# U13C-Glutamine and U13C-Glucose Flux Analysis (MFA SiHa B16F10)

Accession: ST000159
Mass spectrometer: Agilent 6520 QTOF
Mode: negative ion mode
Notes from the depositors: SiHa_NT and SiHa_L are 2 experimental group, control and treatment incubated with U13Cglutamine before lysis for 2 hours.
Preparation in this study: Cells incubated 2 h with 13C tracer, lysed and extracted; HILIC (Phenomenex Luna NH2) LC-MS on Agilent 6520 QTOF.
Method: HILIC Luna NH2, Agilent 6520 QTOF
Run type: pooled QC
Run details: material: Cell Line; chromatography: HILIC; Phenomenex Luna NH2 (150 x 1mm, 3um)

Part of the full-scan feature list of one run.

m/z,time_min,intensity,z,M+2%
194.909,0.63,9.3e3,-,-
263.008,1.58,4.5e3,-,-
247.045,1.94,7.5e3,-,-
285.103,1.96,4.4e3,-,-
445.186,2.26,2.6e4,1,7
474.224,2.26,4.9e3,-,-
157.124,2.28,7.9e3,1,-
242.177,2.29,1.1e4,1,-
205.160,2.31,1.1e4,-,-
186.974,2.33,6.3e3,-,-
473.219,2.34,1.5e4,-,-
389.314,2.34,4.3e3,-,-
336.327,2.44,7.6e3,1,-
599.232,2.48,4.7e3,1,-
59.015,2.51,1.5e4,-,-
641.572,2.51,5.9e3,1,-
313.079,2.51,5.7e3,1,-
405.156,2.53,1.9e4,1,13
211.079,2.53,9.6e3,-,-
239.060,2.53,9.0e3,1,17
285.099,2.53,6.7e3,1,-
165.042,2.53,5.8e3,1,-
93.035,2.53,5.1e3,-,-
996.011,2.54,8.4e3,1,-
233.154,2.54,6.8e3,1,-
966.998,2.54,4.9e3,-,-
331.267,2.54,4.8e3,1,-
271.100,2.56,1.5e4,1,-
264.160,2.59,1.1e4,-,-
552.334,2.59,5.7e3,-,-
391.288,2.61,9.5e3,1,-
580.361,2.63,2.0e4,1,-
966.000,2.63,6.4e3,-,-
554.346,2.64,4.0e4,1,-
556.332,2.64,9.3e3,1,26
566.360,2.64,4.5e3,1,-
582.375,2.66,3.6e4,1,23
480.311,2.66,4.7e3,1,-
134.047,2.68,4.7e3,-,-
568.363,2.69,4.8e3,-,-
388.155,2.73,2.2e4,1,-
477.327,2.78,4.6e3,1,-
283.030,2.83,8.2e3,-,-
223.050,2.86,8.3e3,-,-
221.053,2.88,2.3e4,-,-
215.032,2.91,1.9e4,1,37
733.549,2.98,1.0e4,1,38
473.282,2.99,1.4e4,1,-
865.503,2.99,7.7e3,1,-
759.564,3.01,1.3e4,1,-
867.515,3.01,4.5e3,1,-
421.226,3.03,8.3e4,1,8
321.209,3.04,4.6e3,1,-
307.194,3.08,4.9e3,-,-
465.304,3.09,3.7e4,1,-
337.205,3.09,5.7e3,1,-
464.302,3.14,7.7e3,-,-
353.201,3.14,6.3e3,1,-
793.502,3.14,4.8e3,1,-
819.517,3.16,2.2e4,1,-
293.179,3.16,1.8e4,-,-
795.517,3.16,5.1e3,-,-
279.163,3.18,5.8e3,1,-
462.299,3.18,5.3e3,1,-
478.293,3.19,1.5e4,1,-
500.277,3.19,7.1e3,1,-
480.308,3.23,1.1e4,1,-
309.174,3.23,1.0e4,-,-
436.281,3.23,9.1e3,-,-
822.534,3.23,5.1e3,-,-
450.262,3.23,4.3e3,-,-
339.199,3.24,1.6e4,1,10
452.277,3.24,5.9e3,1,9
265.148,3.26,3.8e4,1,7
325.184,3.29,4.5e4,1,7
745.502,3.31,4.2e4,1,-
797.532,3.31,1.2e4,1,-
311.168,3.34,4.0e4,-,-
771.518,3.34,2.3e4,1,-
759.525,3.36,7.1e3,1,-
237.116,3.41,5.1e3,1,-
297.153,3.43,1.5e4,-,-
773.534,3.51,1.8e5,1,15
799.547,3.51,1.5e4,-,-
764.554,3.51,4.8e3,-,-
762.570,3.53,1.8e4,1,-
761.579,3.54,3.3e4,-,-
719.486,3.56,1.4e4,1,-
209.085,3.58,1.6e4,1,-
800.551,3.58,8.3e3,-,-
788.545,3.64,8.8e3,-,-
832.650,3.64,5.9e3,-,-
327.234,3.69,1.2e4,-,-
789.549,3.71,4.5e3,-,-
329.248,3.73,6.9e3,-,-
308.190,3.73,4.5e3,-,-
305.248,3.74,5.3e3,1,-
328.235,3.74,4.5e3,-,-
366.109,3.76,1.3e4,-,-
469.347,3.76,1.2e4,1,11
463.327,3.76,9.1e3,-,-
722.502,3.76,4.3e3,-,-
379.246,3.79,8.4e3,1,-
303.233,3.79,7.4e3,1,-
283.264,3.81,2.1e5,1,3
281.248,3.81,7.9e4,1,-
753.538,3.83,1.7e4,1,35
269.247,3.83,8.8e3,-,-
750.528,3.84,2.3e4,1,29
776.548,3.84,1.7e4,1,-
283.160,3.84,7.7e3,1,-
747.518,3.86,8.2e4,1,17
269.249,3.86,9.0e3,-,-
279.232,3.86,8.1e3,1,-
367.105,3.88,5.3e4,-,-
779.554,3.89,6.1e3,-,-
736.508,3.89,5.1e3,-,-
312.163,3.91,1.3e4,-,-
187.007,3.91,1.2e4,1,-
467.325,3.91,8.5e3,1,-
130.087,3.93,6.5e5,-,-
255.233,3.93,2.7e5,1,3
372.128,3.93,2.9e4,-,-
317.173,3.93,1.7e4,1,-
315.167,3.93,1.3e4,-,-
351.220,3.93,9.3e3,1,16
435.296,3.93,9.2e3,1,18
721.501,3.93,7.8e3,-,-
441.316,3.94,1.2e4,1,-
113.025,3.94,1.1e4,-,-
253.217,3.96,2.2e4,-,-
118.041,3.96,1.8e4,-,-
304.051,3.96,6.9e3,-,-
316.170,3.98,2.1e5,-,-
310.150,3.98,1.6e5,1,-
131.090,3.99,4.7e4,-,-
801.562,3.99,8.2e3,-,-
297.243,3.99,6.1e3,1,-
373.125,4.01,1.0e5,-,-
369.120,4.01,2.6e4,-,-
241.217,4.03,9.4e3,-,-
187.090,4.03,7.1e3,-,-
368.115,4.09,1.2e4,-,-
553.189,4.09,7.6e3,-,-
143.035,4.11,5.2e3,-,-
802.565,4.11,4.8e3,-,-
227.201,4.13,1.9e4,1,-
289.053,4.13,8.3e3,-,-
762.521,4.13,8.1e3,-,-
185.076,4.14,1.0e5,-,-
379.145,4.14,5.0e4,-,-
375.140,4.14,3.1e4,-,-
374.136,4.14,1.5e4,-,-
509.288,4.14,1.3e4,-,-
161.045,4.14,1.0e4,-,-
71.015,4.14,4.6e3,-,-
763.537,4.14,4.4e3,-,-
181.071,4.16,4.9e4,-,-
378.147,4.16,1.8e4,-,-
123.048,4.16,1.8e4,-,-
149.053,4.16,8.7e3,-,-
353.049,4.16,6.7e3,-,-
101.025,4.16,4.7e3,-,-
370.127,4.16,4.7e3,-,-
381.158,4.16,4.5e3,-,-
371.134,4.18,5.4e3,-,-
881.520,4.18,5.3e3,1,-
132.092,4.18,4.7e3,-,-
89.027,4.19,2.5e4,-,-
559.208,4.19,9.1e3,-,-
74.025,4.19,6.1e3,-,-
167.066,4.23,1.4e4,-,-
119.036,4.24,2.6e4,-,-
105.038,4.24,7.3e3,-,-
92.035,4.26,3.3e4,-,-
883.534,4.28,3.5e4,1,-
342.159,4.28,8.1e3,-,-
857.518,4.29,1.7e4,1,-
180.059,4.29,9.3e3,-,-
303.158,4.29,7.0e3,-,-
184.073,4.29,6.9e3,-,-
298.148,4.29,6.8e3,-,-
869.554,4.29,4.4e3,1,85
61.022,4.31,1.5e4,-,-
720.497,4.31,9.3e3,-,-
834.522,4.33,1.3e4,-,-
860.535,4.33,1.1e4,-,-
909.550,4.33,8.1e3,1,-
283.154,4.33,4.7e3,-,-
302.155,4.36,1.1e5,-,-
301.152,4.36,6.6e3,-,-
833.519,4.38,2.6e4,-,-
859.534,4.38,1.8e4,-,-
836.533,4.39,1.4e4,-,-
88.041,4.39,1.0e4,-,-
911.565,4.39,6.5e3,1,-
807.503,4.39,5.9e3,1,-
885.550,4.43,6.4e4,1,-
269.146,4.43,8.4e3,-,-
309.171,4.44,7.7e3,-,-
